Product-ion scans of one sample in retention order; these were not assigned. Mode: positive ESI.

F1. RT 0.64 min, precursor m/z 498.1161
293.1196:100 191.0405:15 149.0299:13 276.0931:9 132.0036:8 315.1035:7 159.9985:6 206.0876:5

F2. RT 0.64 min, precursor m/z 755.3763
507.2274:100 346.1581:28 271.1377:25 217.1003:5

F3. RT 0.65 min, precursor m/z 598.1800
293.1196:100 191.0404:15 132.0034:11 315.1021:10 149.0299:9 276.0937:8 206.0883:8 159.9979:6

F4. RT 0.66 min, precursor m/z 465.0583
159.9982:100 191.0403:44 303.3129:5

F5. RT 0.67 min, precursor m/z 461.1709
293.1196:100 191.0403:15 149.0299:11 276.0930:9 132.0033:6

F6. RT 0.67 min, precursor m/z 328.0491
159.9982:100 267.9785:65 249.9680:57 191.0404:53 216.9143:32 213.1026:27 61.0115:17 272.1407:14 303.3304:10 177.9473:8 207.9754:7 195.9574:5 189.9801:5 252.9543:5 310.9477:4 174.0153:4 255.1167:4

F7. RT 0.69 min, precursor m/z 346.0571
106.0655:100 128.9873:34 256.0619:19 187.9879:15 277.0360:10 176.0008:7 303.3302:7 158.9849:7 259.0245:7 257.0457:6 188.0244:6 219.0061:5 128.9972:5 146.0134:4 148.9774:4 101.0711:4 130.9666:4

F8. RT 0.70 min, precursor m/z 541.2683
293.1200:100 219.1852:15 149.0302:13 191.0405:11 276.0941:8 337.0970:6 132.0037:6 516.2930:4 188.1604:4 163.1089:4

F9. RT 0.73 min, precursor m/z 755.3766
507.2278:100 346.1580:35 271.1373:26 303.3372:12 303.3006:5 328.1460:5

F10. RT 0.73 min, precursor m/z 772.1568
472.0551:100 390.0252:14 391.0319:11 303.3465:8 388.0098:8 303.3129:7 385.0346:7 345.0253:5 111.0213:4

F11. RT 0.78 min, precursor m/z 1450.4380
100.1125:100 303.3303:22 100.0763:12 242.0809:9 58.0658:7 723.0177:7 160.9865:5 101.1160:5 74.0605:4 355.9728:4

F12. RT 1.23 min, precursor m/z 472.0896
301.9836:100 74.0970:88 283.9724:32 57.0705:11 229.9623:7 303.3236:6 59.0648:5 128.1299:5 249.8491:4 197.2349:4

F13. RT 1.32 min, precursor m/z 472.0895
301.9833:100 74.0971:87 283.9728:33 57.0707:8 303.3361:6 229.9608:5

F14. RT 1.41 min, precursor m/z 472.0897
74.0971:100 301.9832:100 283.9717:28 57.0706:8 303.3199:6 229.9623:5

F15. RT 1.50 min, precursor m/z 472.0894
301.9833:100 74.0970:90 283.9725:32 57.0706:9 229.9623:6 303.3233:5

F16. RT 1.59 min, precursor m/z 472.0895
74.0971:100 301.9832:95 283.9737:29 57.0709:10 229.9629:5 303.3381:5 325.0001:4

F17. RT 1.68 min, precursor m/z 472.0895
301.9835:100 74.0971:94 283.9724:28 57.0706:9 301.9445:4

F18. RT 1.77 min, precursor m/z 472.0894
301.9831:100 74.0971:98 283.9727:33 57.0706:10 303.3192:4

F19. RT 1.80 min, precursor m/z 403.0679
74.0971:100 219.1843:25 219.2097:11 301.9854:9 57.0706:8 85.1086:7 232.2960:7 339.6513:7 298.7202:7 58.0585:5

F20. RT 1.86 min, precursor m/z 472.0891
301.9835:100 74.0971:85 216.9415:32 283.9729:22 303.3259:12 57.0707:6 138.1403:5 179.9674:5 100.8503:4

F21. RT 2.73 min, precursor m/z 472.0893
301.9832:100 74.0970:91 283.9722:31 57.0705:10 303.3132:5 313.9667:4

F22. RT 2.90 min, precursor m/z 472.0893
74.0970:100 301.9835:99 283.9720:28 57.0706:9 236.8847:6 104.9333:5 129.1694:4 82.9965:4

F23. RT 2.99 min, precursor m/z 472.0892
301.9832:100 74.0970:96 283.9733:27 219.1907:21 229.9622:9 57.0705:7 319.2516:6 277.9566:5 203.8154:5 93.0444:5

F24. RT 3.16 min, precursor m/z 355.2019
144.0808:100 355.2016:79 91.0579:56 285.0095:35 73.0475:33 212.1283:32 219.1929:17 268.9782:7 224.1276:6

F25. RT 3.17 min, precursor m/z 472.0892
301.9833:100 74.0970:92 283.9742:28 57.0705:7 351.6693:6 288.0504:5 284.0057:5 149.8597:5 200.8951:4

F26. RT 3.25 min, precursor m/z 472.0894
301.9838:100 74.0971:77 283.9724:24 218.7558:20 57.0708:7

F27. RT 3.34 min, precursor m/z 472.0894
301.9833:100 74.0971:86 283.9737:28 57.0705:12 303.3249:7 383.3803:4 404.3917:4 150.9194:4

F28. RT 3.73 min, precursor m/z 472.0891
301.9831:100 74.0971:91 283.9715:34 219.1841:20 57.0708:8

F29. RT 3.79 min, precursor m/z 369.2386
74.0970:100 57.0705:14 167.0554:12 219.2148:10 299.0634:5

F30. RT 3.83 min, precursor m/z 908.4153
318.1311:100 274.1411:15 208.0582:11

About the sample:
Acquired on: Q Exactive HF
Preparation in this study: Mixture of known natural product standards analysed on a Q Exactive HF with DDA MS/MS or all-ion fragmentation.
Study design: A mixture of known natural products was analysed to compare data-dependent MS/MS acquisition with all-ion fragmentation on the same instrument. The runs differ only in acquisition mode.
Material: mixture of known natural products
Method: data dependent acquisition MS/MS (DDA), Q Exactive HF
Run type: standard
Study: DDA MS/MS and AIF of a mixture of known Natural Products.
Repository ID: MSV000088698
